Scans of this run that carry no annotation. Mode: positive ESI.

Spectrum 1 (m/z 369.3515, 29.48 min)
135.1139  52
147.1863  47
149.1140  43
161.1569  74
163.1415  24
189.1604  56
203.2108  60
215.1617  42
217.1871  22
229.2315  32
233.2552  64
243.2059  100
247.2529  26
257.2346  68
259.2131  59
273.2562  45
285.2449  20
287.2998  69

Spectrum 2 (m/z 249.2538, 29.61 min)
118.1485  31
132.1119  100
203.1544  2
231.1352  9

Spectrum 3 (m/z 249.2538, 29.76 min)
118.1370  32
132.1396  100
203.2136  2
231.1527  9

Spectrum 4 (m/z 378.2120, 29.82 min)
99.0437  75
113.0605  48
122.8635  29
123.0806  51
177.2203  37
207.7739  33
231.9613  34
317.1431  49
341.0873  36
360.2180  78
360.2634  100

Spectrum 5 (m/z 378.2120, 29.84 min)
101.1097  7
111.1164  8
113.1202  13
123.1092  8
157.1839  9
195.1898  8
248.1847  19
290.1800  8
293.0457  8
318.1975  42
319.1870  31
320.2623  24
321.1911  7
342.3393  20
343.2683  13
359.4206  16
360.2664  100
361.2839  60

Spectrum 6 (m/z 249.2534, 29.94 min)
118.1214  28
132.0920  100
189.1334  3
207.1763  2
231.1129  10

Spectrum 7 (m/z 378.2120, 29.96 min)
97.0647  22
99.0438  29
113.0593  15
119.8736  11
123.0812  23
141.0916  21
142.1012  17
265.0082  10
360.1783  22
360.2810  22
378.2089  100

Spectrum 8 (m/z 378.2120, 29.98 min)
99.0852  16
101.1254  15
111.1386  11
113.1439  9
123.1593  12
141.1548  11
157.1174  14
248.2473  16
290.2357  18
292.9038  23
318.2319  44
319.3393  25
320.2419  16
334.2091  12
342.2346  14
343.1400  23
360.2353  100
361.2762  64

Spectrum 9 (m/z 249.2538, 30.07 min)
118.1146  28
132.1140  100
189.0402  2
203.2031  2
207.2646  2
231.1526  10

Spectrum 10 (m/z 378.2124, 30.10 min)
97.0647  67
99.0439  100
101.9270  49
102.1288  47
113.0595  100
115.0754  70
131.0717  70
141.0924  75
142.0985  60
181.0439  46
251.1542  39
315.0074  52
318.2102  80
354.2418  49
360.2031  73
360.2513  66
361.2733  52
363.9688  45

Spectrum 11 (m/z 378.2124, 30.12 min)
97.1199  8
99.1385  14
113.1121  15
115.1119  15
123.1632  11
137.0803  8
157.0811  13
195.2215  8
290.2830  8
293.1429  8
318.1552  28
319.1621  28
320.1899  13
332.2780  12
342.1597  9
343.1338  21
360.1626  100
361.2728  54

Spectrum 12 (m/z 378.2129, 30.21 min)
97.0645  49
99.0438  86
101.0599  46
113.0608  59
123.0802  100
127.8840  40
141.0905  47
172.9395  33
194.8568  36
219.2121  38
222.1482  39
251.1987  32
269.9659  39
339.7486  36
350.2288  43
360.1921  45
360.2598  33
360.2833  38

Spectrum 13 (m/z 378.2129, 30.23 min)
97.0427  10
99.0496  31
115.0963  18
123.1252  16
157.0939  13
195.2188  9
248.0941  10
293.0842  8
318.2107  28
319.2009  29
320.1176  9
332.2502  12
334.2499  11
336.2455  16
342.1477  14
343.2232  16
360.2926  100
361.1962  57

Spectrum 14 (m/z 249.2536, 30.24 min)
118.1260  32
132.1204  100
231.1557  10

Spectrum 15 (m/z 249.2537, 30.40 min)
118.1351  30
132.1152  100
189.1615  3
231.1691  9

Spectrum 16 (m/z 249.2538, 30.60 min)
118.1568  28
132.1756  100
189.0992  3
203.1553  2
231.2387  10

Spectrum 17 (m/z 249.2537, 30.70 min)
118.1223  31
132.1427  100
207.0823  3
231.1523  10

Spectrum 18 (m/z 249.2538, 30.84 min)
118.1257  26
132.1366  100
207.2085  2
231.1450  11

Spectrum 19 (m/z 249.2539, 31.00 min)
118.1076  29
132.1650  100
203.1632  3
207.1682  2
231.1335  8

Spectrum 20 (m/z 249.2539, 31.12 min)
118.0916  29
132.1036  100
189.0661  2
231.2113  10

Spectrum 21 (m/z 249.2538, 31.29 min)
118.1338  30
132.1411  100
189.2408  2
231.1396  9

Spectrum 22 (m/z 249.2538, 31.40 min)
118.1325  28
132.1149  100
189.1193  2
207.2121  3
231.1631  10

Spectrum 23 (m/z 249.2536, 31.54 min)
118.1514  31
132.1474  100
231.1592  9

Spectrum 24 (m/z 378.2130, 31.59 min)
97.1030  16
99.0522  29
101.0981  9
111.1237  9
113.1264  12
115.1204  13
157.1619  15
196.1422  9
248.2334  13
264.1183  9
318.2058  37
319.2198  38
320.1917  9
332.3861  10
342.3056  12
343.2141  17
360.1840  100
361.1328  75

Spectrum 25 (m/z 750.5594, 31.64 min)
489.2496  7
505.3572  9
507.4667  9
550.5280  7
576.4370  7
618.4551  9
620.4279  17
664.7292  7
665.4100  18
676.5293  8
689.8670  18
690.6468  37
692.5902  16
706.4858  11
714.2484  12
715.3268  11
732.6065  100
733.5723  36

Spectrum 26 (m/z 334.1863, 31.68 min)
97.1258  8
111.1467  7
115.0979  17
149.0475  11
151.1405  10
157.1939  9
171.1545  21
180.1068  7
215.2194  47
249.0532  8
271.1186  11
274.1441  20
275.0433  11
276.2165  9
299.2060  24
306.2499  14
316.1462  100
317.1950  62

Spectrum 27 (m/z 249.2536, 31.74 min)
118.0927  31
132.1219  100
189.0520  2
207.1658  2
231.1117  11

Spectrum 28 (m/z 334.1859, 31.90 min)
101.1357  13
149.1130  9
157.1374  10
167.1045  9
169.2070  6
171.1089  11
203.2173  9
215.2734  49
230.0345  8
271.2281  12
274.1591  32
276.1302  8
290.2964  11
293.1400  6
299.2932  14
305.3375  7
316.2048  100
317.2195  54

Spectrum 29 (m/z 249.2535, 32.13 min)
118.1001  29
132.1092  100
189.0710  2
191.1994  2
203.2307  3
231.1179  10

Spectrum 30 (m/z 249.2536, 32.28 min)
118.0965  28
132.0956  100
191.0771  2
231.2146  13

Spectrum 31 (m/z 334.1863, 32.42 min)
97.1126  21
101.0746  34
109.0355  15
113.0784  16
115.1221  15
149.0229  21
157.0912  27
167.0353  14
169.1037  26
203.2484  15
215.1517  94
274.1444  65
275.0468  12
276.1339  27
298.1231  12
299.1284  22
316.2174  100
317.2816  73

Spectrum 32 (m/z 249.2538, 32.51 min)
118.1109  29
132.1362  100
189.0942  2
191.1639  2
203.1455  2
207.1380  2
231.1352  10

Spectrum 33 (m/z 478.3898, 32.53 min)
361.1857  4
365.2872  4
390.4007  4
391.2152  4
393.0842  9
418.2925  12
419.2201  17
420.2747  10
421.2836  10
433.3585  4
434.3102  4
442.3261  4
443.3261  11
459.6634  6
460.4085  26
461.2854  37
469.6852  4
478.3836  100

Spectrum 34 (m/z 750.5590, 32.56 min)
562.4921  10
607.1063  8
620.5210  14
663.5764  11
665.2274  28
666.3434  9
676.5527  9
689.7762  11
690.5046  55
691.6939  9
692.5085  13
706.7684  9
714.6090  11
715.5322  19
731.7798  23
732.6700  100
733.4491  39
741.8221  13

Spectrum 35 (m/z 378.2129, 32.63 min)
95.1099  9
99.0508  18
101.1403  10
112.9908  16
115.0697  15
123.1399  9
157.2042  13
195.1856  10
248.0972  17
293.1023  11
315.2739  8
318.2498  22
319.1443  49
320.2372  19
342.2166  8
343.2651  11
360.2585  100
361.2329  71

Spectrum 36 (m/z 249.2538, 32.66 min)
118.1105  31
132.1262  100
203.1696  3
231.2040  12

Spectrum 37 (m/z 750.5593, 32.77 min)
283.2804  14
518.4886  8
618.4991  11
620.5003  16
629.0195  9
662.5444  11
663.6073  13
665.3146  41
666.0981  10
690.3174  62
691.2601  16
692.3880  28
693.3760  11
704.3077  10
714.2118  11
715.3495  17
732.7415  100
733.5703  22

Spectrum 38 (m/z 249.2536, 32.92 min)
118.1245  30
132.1348  100
231.1566  11

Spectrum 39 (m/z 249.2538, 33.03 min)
118.1280  34
132.1415  100
207.1595  3
231.1579  10

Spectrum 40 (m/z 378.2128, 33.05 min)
99.0441  53
113.0608  54
115.0749  54
120.9653  31
123.0807  100
141.0909  40
231.1033  37
233.0117  40
293.0973  34
296.1529  40
319.2007  36
348.8721  34
360.1877  39
360.2786  65

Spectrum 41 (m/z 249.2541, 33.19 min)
118.1282  28
132.1225  100
189.1694  2
231.1934  10

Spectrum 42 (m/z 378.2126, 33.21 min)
91.9352  40
97.0650  75
99.0438  94
164.1074  61
177.8652  40
184.8700  36
255.2801  43
312.2605  52
318.2110  48
360.2545  100

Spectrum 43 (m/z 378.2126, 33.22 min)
97.1347  12
99.0955  12
101.0758  6
113.0245  10
115.1463  8
123.1316  18
141.0871  9
155.1948  7
293.1555  7
316.2786  7
318.1667  31
319.2114  22
320.2377  18
334.1954  6
342.3027  6
343.1618  7
360.2044  100
361.2199  50

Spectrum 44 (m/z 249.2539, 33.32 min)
118.0850  31
132.1372  100
231.0892  11

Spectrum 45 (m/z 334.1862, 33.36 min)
99.1029  13
101.1336  12
109.1185  17
115.1427  9
131.0326  8
157.1909  12
169.1628  20
171.2049  12
215.1700  47
249.1394  11
271.2416  17
273.1671  10
274.2153  38
276.1216  9
288.3570  16
299.2703  18
316.3412  100
317.2600  55

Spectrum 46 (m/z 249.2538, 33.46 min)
118.0987  27
132.1384  100
189.1618  3
221.1345  2
231.1287  11

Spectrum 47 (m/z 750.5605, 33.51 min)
478.2867  11
479.4498  15
493.2473  10
620.4431  18
653.5903  9
665.3074  27
676.5134  10
687.2952  11
689.6757  19
690.4593  61
691.4440  11
692.3975  17
693.2563  9
706.4543  9
714.4766  20
731.7867  23
732.6891  100
733.4911  58

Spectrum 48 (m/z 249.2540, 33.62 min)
118.1360  31
132.1045  100
189.1602  2
231.1781  11

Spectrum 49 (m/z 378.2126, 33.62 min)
97.0648  87
99.0439  93
101.0594  61
109.0640  58
123.0807  100
123.9845  52
215.1918  51
245.7652  49
257.9876  55
314.9758  56
360.1172  91
360.2666  80

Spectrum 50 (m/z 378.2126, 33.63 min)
97.0652  13
99.0623  17
113.0744  16
115.1424  19
157.1994  12
248.2461  15
290.2480  16
293.1483  14
318.0585  41
319.2682  30
320.1622  18
334.3122  14
336.3121  12
342.2213  16
343.1574  22
359.4012  17
360.2619  100
361.2911  74

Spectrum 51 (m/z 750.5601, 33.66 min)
283.1331  25
493.8462  19
562.2566  20
665.3196  61
669.0444  25
676.5970  20
687.6307  19
689.6331  16
690.5208  79
691.4725  25
692.5081  52
706.3836  24
714.2788  25
715.5562  21
732.2549  100
732.8639  78
733.6161  63
741.5557  19

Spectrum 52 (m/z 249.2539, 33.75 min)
118.1203  32
132.0924  100
203.2617  2
231.1020  10

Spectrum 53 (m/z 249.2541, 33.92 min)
118.0958  25
132.1122  100
231.1395  10

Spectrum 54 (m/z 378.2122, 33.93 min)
97.0647  81
99.0441  79
109.0645  85
111.0808  71
123.0807  100
126.9272  68
136.0526  56
141.0925  68
156.9904  56
158.9460  60
163.2030  52
177.9798  61
185.8193  59
245.8278  67
255.1336  56
317.1488  72
360.2198  79
360.2831  59

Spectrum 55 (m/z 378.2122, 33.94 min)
97.0580  12
99.1286  18
113.1249  8
115.1265  20
137.1567  9
141.0833  10
157.1328  16
195.1201  10
248.1578  7
293.0440  14
318.1445  36
319.1436  30
320.1732  11
333.2337  8
342.3227  8
343.1071  10
360.2205  100
361.2108  74

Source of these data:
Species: Homo sapiens
MS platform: LTQ Velos ETD
Study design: Plasma lipidomics (LC-MS/MS) of people in a rare undiagnosed disease network, their relatives and a reference population without known metabolic disease. The design supports comparing patient and family samples against reference individuals, with blanks and NIST plasma QCs monitoring data quality.
Clinical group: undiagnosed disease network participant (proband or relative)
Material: blood plasma
Method: LC-MS/MS lipidomics positive mode
Title: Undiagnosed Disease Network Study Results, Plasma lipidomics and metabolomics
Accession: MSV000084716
